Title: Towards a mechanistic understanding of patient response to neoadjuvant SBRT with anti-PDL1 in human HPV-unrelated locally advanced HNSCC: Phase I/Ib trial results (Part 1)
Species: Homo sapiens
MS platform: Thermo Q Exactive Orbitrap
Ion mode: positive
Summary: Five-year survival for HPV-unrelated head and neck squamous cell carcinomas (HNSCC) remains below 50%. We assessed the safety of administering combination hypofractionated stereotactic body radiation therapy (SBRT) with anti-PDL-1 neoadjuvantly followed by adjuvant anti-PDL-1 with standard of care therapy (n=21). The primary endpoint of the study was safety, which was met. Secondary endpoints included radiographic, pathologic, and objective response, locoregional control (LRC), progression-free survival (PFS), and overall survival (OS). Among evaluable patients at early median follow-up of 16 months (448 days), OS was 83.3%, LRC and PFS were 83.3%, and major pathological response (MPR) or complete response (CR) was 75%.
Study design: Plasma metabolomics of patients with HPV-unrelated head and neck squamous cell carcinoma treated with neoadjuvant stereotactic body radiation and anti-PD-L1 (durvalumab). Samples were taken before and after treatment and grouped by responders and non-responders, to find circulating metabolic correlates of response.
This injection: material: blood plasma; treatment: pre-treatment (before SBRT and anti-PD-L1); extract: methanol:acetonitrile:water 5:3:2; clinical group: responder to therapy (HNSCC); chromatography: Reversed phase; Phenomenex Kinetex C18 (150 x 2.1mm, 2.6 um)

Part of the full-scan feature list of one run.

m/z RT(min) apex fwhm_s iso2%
156.065 3.64 2.5e4 8 -
595.135 3.64 2.4e4 4 -
71.025 3.64 2.4e4 4 -
184.957 3.64 2.3e4 9 -
106.053 3.64 1.7e4 6 -
281.247 3.64 1.7e4 5 -
175.098 3.65 3.2e5 31 -
150.066 3.65 2.1e5 36 -
200.093 3.65 2.1e5 32 -
202.109 3.65 1.9e5 27 -
147.066 3.65 1.8e5 32 -
123.067 3.65 1.7e5 31 -
193.108 3.65 1.4e5 36 -
181.072 3.65 1.2e5 31 -
164.082 3.65 1.1e5 32 -
173.082 3.65 9.5e4 29 -
178.109 3.65 8.5e4 32 -
146.071 3.65 8.4e4 24 -
153.077 3.65 7.5e4 31 -
193.072 3.65 7.5e4 20 -
133.061 3.65 7.4e4 13 -
355.069 3.65 7.3e4 27 -
174.077 3.65 5.8e4 30 -
162.066 3.65 5.0e4 8 -
143.081 3.65 4.6e4 33 -
225.098 3.65 4.4e4 24 -
149.045 3.65 3.9e4 27 -
148.074 3.65 3.8e4 30 -
158.056 3.65 3.8e4 10 -
178.991 3.65 3.8e4 2 -
147.079 3.65 3.7e4 6 -
118.065 3.65 3.5e4 27 -
229.119 3.65 3.4e4 24 -
164.095 3.65 3.2e4 13 -
164.118 3.65 3.1e4 33 -
135.075 3.65 3.0e4 30 -
521.136 3.65 2.7e4 4 -
135.092 3.65 2.2e4 5 -
250.093 3.65 2.0e4 3 -
189.101 3.66 2.9e4 7 -
219.107 3.66 2.5e4 3 -
135.055 3.66 2.5e4 6 -
217.096 3.66 1.9e4 4 -
212.093 3.66 1.9e4 2 -
281.165 3.66 2.3e4 9 -
80.949 3.67 2.6e5 11 -
153.113 3.67 2.4e5 22 -
177.113 3.67 2.2e5 27 -
372.101 3.67 1.4e5 39 -
125.108 3.67 1.0e5 13 -
167.129 3.67 1.0e5 21 -
86.097 3.67 9.2e4 5 -
163.061 3.67 9.1e4 31 -
204.088 3.67 8.8e4 32 -
192.124 3.67 7.5e4 7 -
146.117 3.67 6.6e4 3 -
179.129 3.67 5.6e4 21 -
94.066 3.67 5.5e4 14 -
231.135 3.67 4.2e4 17 -
127.123 3.67 3.1e4 15 -
127.106 3.67 3.0e4 13 -
127.062 3.67 2.7e4 11 -
150.077 3.67 2.7e4 4 -
269.211 3.67 2.6e4 3 -
629.193 3.67 2.5e4 2 -
268.263 3.67 2.2e4 7 -
356.070 3.67 2.0e4 4 -
684.200 3.67 1.8e4 3 -
445.120 3.67 1.2e5 38 -
105.045 3.67 1.1e5 31 -
139.061 3.67 7.8e4 31 -
141.102 3.67 6.4e4 30 -
170.092 3.67 5.8e4 31 -
224.062 3.67 5.8e4 30 -
113.060 3.67 5.5e4 6 -
667.176 3.67 4.3e4 14 -
97.053 3.67 4.2e4 4 -
537.148 3.67 2.8e4 9 -
112.040 3.67 2.8e4 11 -
70.030 3.67 2.7e4 30 -
595.156 3.67 2.6e4 6 -
115.076 3.67 2.5e4 14 -
109.102 3.67 2.2e4 8 -
181.026 3.67 2.0e4 8 -
152.101 3.67 1.7e4 5 -
128.046 3.68 4.7e4 31 -
165.031 3.68 4.0e4 41 -
126.074 3.68 2.5e4 23 -
157.097 3.68 2.0e4 4 -
114.079 3.68 1.8e4 7 -
168.077 3.69 1.1e5 36 -
117.022 3.69 6.2e4 7 -
83.074 3.69 2.2e4 7 -
109.051 3.69 2.1e4 5 -
253.216 3.69 2.1e4 2 -
236.114 3.69 2.0e4 2 -
134.045 3.69 1.8e4 3 -
158.154 3.69 1.7e4 6 -
217.119 3.69 1.6e4 3 -
115.039 3.69 1.5e4 3 -
86.061 3.69 1.5e5 37 -
127.050 3.69 1.2e5 31 -
126.030 3.69 5.5e4 12 -
110.035 3.69 5.1e4 12 -
476.328 3.69 3.6e4 3 -
126.079 3.69 3.6e4 32 -
86.084 3.69 3.3e4 9 -
100.087 3.69 3.3e4 17 -
123.043 3.69 3.1e4 26 -
481.284 3.69 2.9e4 2 -
88.096 3.69 2.3e4 4 -
86.074 3.69 1.9e4 6 -
282.279 3.69 1.9e4 2 -
85.053 3.69 1.7e4 3 -
226.216 3.69 1.7e4 3 -
100.051 3.70 2.6e5 30 -
84.058 3.70 2.4e5 45 -
142.061 3.70 1.8e5 33 -
104.107 3.70 1.7e5 2 -
74.048 3.70 1.7e5 31 -
97.040 3.70 1.7e5 32 -
79.030 3.70 1.1e5 30 -
117.030 3.70 7.9e4 3 -
156.040 3.70 7.8e4 4 -
96.064 3.70 7.7e4 31 -
106.040 3.70 7.0e4 22 -
82.042 3.70 6.3e4 7 -
145.061 3.70 6.3e4 31 -
79.042 3.70 5.7e4 22 -
82.029 3.70 5.1e4 33 -
100.027 3.70 4.8e4 3 -
116.058 3.70 4.7e4 12 -
100.053 3.70 3.7e4 30 -
97.053 3.70 3.6e4 4 -
86.037 3.70 3.4e4 5 -
192.088 3.70 3.2e4 34 -
70.041 3.70 3.0e4 15 -
180.113 3.70 2.8e4 7 -
208.083 3.70 2.6e4 5 -
122.035 3.70 2.6e4 4 -
155.056 3.70 2.2e4 6 -
85.029 3.70 3.1e4 29 -
298.082 3.71 1.9e4 4 -
669.173 3.71 1.7e4 3 -
264.090 3.72 1.7e4 4 -
83.041 3.72 4.4e4 9 -
154.086 3.72 2.7e4 3 -
521.136 3.72 2.2e4 3 -
199.180 3.72 2.1e4 6 -
127.062 3.72 1.6e4 3 -
135.075 3.73 1.6e4 3 -
87.081 3.73 1.2e4 3 -
157.097 3.74 1.7e4 1 -
201.101 3.74 1.6e4 1 -
338.341 3.75 4.1e4 6 -
310.310 3.75 2.4e4 4 -
236.998 3.76 3.2e4 7 -
840.525 3.76 2.9e4 3 -
82.946 3.78 7.9e4 9 -
89.069 3.78 2.8e5 3 -
226.951 3.78 2.2e5 2 -
158.964 3.78 1.7e5 1 -
216.923 3.78 1.2e5 2 -
96.922 3.78 3.8e4 3 -
130.159 3.79 3.2e5 1 -
192.062 3.79 2.4e5 2 -
88.113 3.79 2.2e5 1 -
768.551 3.79 1.9e5 1 -
173.067 3.79 1.3e5 1 -
247.166 3.79 1.2e5 1 -
122.097 3.79 1.2e5 1 -
810.595 3.79 1.2e5 2 -
828.551 3.79 1.1e5 1 -
804.551 3.79 9.7e4 2 -
118.123 3.79 8.3e4 1 -
239.118 3.79 7.6e4 1 -
742.535 3.79 6.9e4 1 -
116.082 3.79 6.2e4 2 -
153.139 3.79 5.9e4 1 -
100.113 3.79 5.8e4 2 -
217.105 3.79 5.8e4 3 -
796.582 3.79 5.5e4 3 -
798.539 3.79 5.0e4 1 -
144.102 3.79 4.2e4 1 -
85.068 3.79 3.9e4 1 -
128.107 3.79 3.9e4 1 -
225.138 3.80 1.0e5 1 -
227.154 3.80 8.2e4 1 -
91.006 3.81 3.3e5 1 -
89.009 3.81 3.2e5 5 -
182.022 3.81 3.1e5 2 -
143.981 3.81 3.0e5 2 -
180.044 3.81 3.0e5 6 -
98.962 3.81 3.0e5 3 -
132.032 3.81 3.0e5 2 -
399.770 3.81 2.9e5 2 -
756.553 3.81 2.9e5 3 -
224.988 3.81 2.9e5 2 -
354.932 3.81 2.7e5 2 -
478.293 3.81 2.6e5 3 -
342.278 3.81 2.6e5 4 -
310.154 3.81 2.4e5 3 -
702.562 3.81 2.3e5 5 -
82.538 3.81 2.3e5 1 -
289.641 3.81 2.3e5 5 -
140.986 3.81 2.3e5 6 -
102.533 3.81 2.2e5 3 -
124.544 3.81 2.2e5 4 -
182.962 3.81 2.2e5 14 -
134.530 3.81 2.2e5 4 -
420.763 3.81 2.2e5 2 -
90.009 3.81 2.1e5 3 -
200.012 3.81 1.9e5 11 -
133.993 3.81 1.9e5 5 -
301.168 3.81 1.8e5 3 -
208.015 3.81 1.8e5 4 -
219.976 3.81 1.8e5 5 -
69.995 3.81 1.8e5 6 -
191.014 3.81 1.7e5 4 -
785.651 3.81 1.7e5 2 -
287.135 3.81 1.6e5 3 -
546.355 3.81 1.6e5 6 -
406.748 3.81 1.6e5 4 -
100.012 3.81 1.6e5 5 -
168.016 3.81 1.6e5 2 -
165.991 3.81 1.6e5 4 -
296.146 3.81 1.6e5 10 -
221.994 3.81 1.6e5 7 -
188.978 3.81 1.5e5 4 -
110.009 3.81 1.5e5 6 -
100.510 3.81 1.5e5 5 -
400.748 3.81 1.5e5 3 -
117.028 3.81 1.5e5 3 -
412.777 3.81 1.5e5 2 -
91.009 3.81 1.5e5 4 -
766.573 3.81 1.4e5 5 -
317.660 3.81 1.4e5 4 -
811.669 3.81 1.3e5 4 -
142.984 3.81 1.3e5 4 -
92.504 3.81 1.3e5 1 -
211.010 3.81 1.2e5 1 -
422.761 3.81 1.2e5 2 -
193.504 3.81 1.2e5 5 -
203.022 3.81 1.1e5 1 -
216.981 3.81 1.1e5 6 -
398.762 3.81 1.1e5 2 -
125.038 3.81 1.1e5 2 -
125.000 3.81 7.9e4 3 -
130.035 3.81 6.4e4 2 -
380.256 3.81 1.5e5 6 -
813.683 3.81 1.5e5 5 -
430.748 3.81 1.5e5 4 -
378.242 3.81 1.4e5 5 -
108.523 3.81 1.3e5 5 -
518.323 3.81 1.2e5 6 -
311.152 3.81 1.1e5 3 -
706.536 3.81 8.6e4 5 -
480.309 3.81 7.2e4 4 -
329.270 3.82 1.9e5 4 -
510.355 3.82 1.5e5 5 -
478.329 3.82 1.4e5 5 -
570.355 3.82 1.3e5 4 -
759.636 3.82 1.3e5 4 -
689.558 3.82 1.1e5 5 -
736.575 3.82 1.1e5 4 -
400.271 3.82 9.8e4 4 -
331.675 3.82 8.8e4 7 -
526.377 3.82 7.9e4 6 -
704.578 3.83 2.2e5 4 -
116.015 3.83 1.2e5 5 -
195.020 3.83 1.0e5 5 -
87.510 3.83 7.8e4 6 -
310.655 3.83 6.0e4 1 -
237.020 3.84 2.8e5 4 -
150.996 3.84 2.6e5 14 -
124.957 3.84 2.4e5 6 -
168.999 3.84 2.1e5 17 -
343.286 3.84 1.9e5 4 -
125.530 3.84 1.8e5 7 -
120.026 3.84 1.7e5 4 -
154.967 3.84 1.6e5 25 -
131.021 3.84 1.4e5 5 -
185.989 3.84 8.4e4 5 -
129.525 3.84 8.0e4 5 -
790.559 3.84 7.1e4 2 -
115.016 3.84 1.5e5 6 -
137.037 3.84 1.3e5 6 -
212.986 3.84 9.6e4 11 -
289.142 3.84 9.1e4 3 -
508.376 3.84 8.3e4 4 -
131.024 3.84 8.2e4 7 -
102.128 3.85 3.2e5 7 -
133.033 3.85 2.7e5 3 -
192.022 3.85 1.6e5 5 -
98.014 3.85 1.4e5 2 -
140.011 3.85 1.2e5 10 -
108.525 3.85 1.1e5 3 -
111.092 3.85 9.0e4 4 -
193.999 3.85 8.6e4 4 -
103.032 3.85 7.9e4 8 -
118.028 3.85 7.4e4 4 -
100.957 3.85 7.3e4 3 -
92.504 3.85 7.2e4 3 -
184.018 3.85 6.7e4 4 -
112.087 3.86 7.3e4 8 -
568.339 3.87 2.5e5 3 -
342.015 3.87 2.1e5 4 -
199.015 3.87 1.6e5 10 -
176.953 3.87 1.5e5 13 -
119.014 3.87 1.5e5 8 -
82.066 3.87 1.3e5 11 -
95.061 3.87 1.2e5 8 -
99.014 3.87 1.2e5 2 -
631.803 3.87 1.0e5 11 -
171.076 3.87 1.0e5 8 -
142.991 3.87 9.3e4 4 -
125.038 3.87 8.8e4 16 -
169.002 3.87 7.9e4 13 -
299.258 3.87 7.6e4 11 -
113.519 3.87 7.6e4 3 -
494.324 3.87 7.6e4 8 -
224.992 3.87 6.8e4 3 -
166.064 3.87 6.6e4 5 -
110.072 3.87 6.5e4 6 -
70.992 3.87 5.6e4 3 -
659.834 3.87 3.3e5 3 -
124.087 3.87 2.8e5 9 -
157.988 3.87 2.3e5 15 -
80.050 3.87 2.1e5 19 -
196.993 3.87 1.7e5 7 -
190.979 3.87 1.4e5 17 -
512.334 3.87 1.1e5 4 -
112.967 3.87 1.1e5 15 -
143.959 3.87 9.6e4 5 -
83.487 3.87 9.1e4 3 -
192.062 3.87 8.3e4 18 -
178.949 3.87 7.6e4 7 -
614.776 3.87 7.3e4 6 -
118.065 3.87 6.9e4 33 -
282.279 3.87 6.6e4 4 -
199.180 3.87 5.1e4 6 -
115.051 3.87 4.8e4 2 -
370.355 3.89 2.0e5 7 -
124.041 3.89 4.7e4 4 -
371.326 3.89 4.5e4 2 -
82.023 3.89 7.6e4 9 -
310.663 3.89 6.9e4 6 -
109.076 3.89 5.4e4 4 -
217.104 3.90 9.9e4 11 -
117.028 3.91 2.0e5 2 -
94.547 3.91 1.4e5 6 -
69.496 3.91 3.4e4 3 -
310.162 3.91 1.9e5 5 -
126.066 3.91 6.0e4 10 -
94.066 3.91 5.2e4 5 -
122.964 3.93 6.7e4 9 -
118.050 3.93 5.8e4 13 -
184.933 3.93 5.7e4 2 -
85.040 3.93 4.6e4 4 -
684.201 3.93 4.4e4 2 -
102.067 3.94 1.9e5 19 -
129.536 3.94 1.5e5 7 -
129.066 3.94 7.0e4 6 -
139.997 3.94 6.9e4 11 -
89.004 3.94 6.4e4 4 -
559.130 3.94 5.9e4 6 -
330.675 3.94 5.6e4 3 -
82.015 3.94 4.1e4 3 -
131.035 3.94 2.0e5 7 -
203.022 3.94 5.1e4 4 -
90.008 3.95 2.8e5 7 -
119.523 3.95 2.0e5 8 -
96.961 3.95 1.7e5 9 -
83.082 3.95 9.4e4 3 -
83.041 3.95 8.7e4 6 -
67.997 3.95 7.9e4 7 -
202.509 3.95 7.3e4 8 -
178.086 3.95 7.2e4 5 -
89.011 3.95 6.8e4 6 -
658.223 3.95 6.7e4 3 -
132.004 3.95 6.4e4 14 -
84.067 3.95 6.4e4 6 -
137.065 3.95 6.2e4 6 -
168.102 3.95 5.5e4 2 -
125.964 3.95 5.2e4 7 -
117.028 3.95 3.3e5 3 -
169.977 3.95 3.0e5 11 -
112.520 3.95 2.5e5 3 -
137.000 3.95 1.9e5 5 -
537.166 3.95 1.5e5 6 -
486.960 3.95 1.5e5 4 -
133.927 3.95 1.4e5 12 -
282.910 3.95 1.4e5 5 -
173.956 3.95 1.3e5 8 -
222.016 3.95 1.3e5 5 -
344.014 3.95 1.1e5 5 -
330.915 3.95 1.0e5 5 -
329.006 3.95 1.0e5 8 -
381.986 3.95 9.5e4 13 -
239.011 3.95 9.4e4 4 -
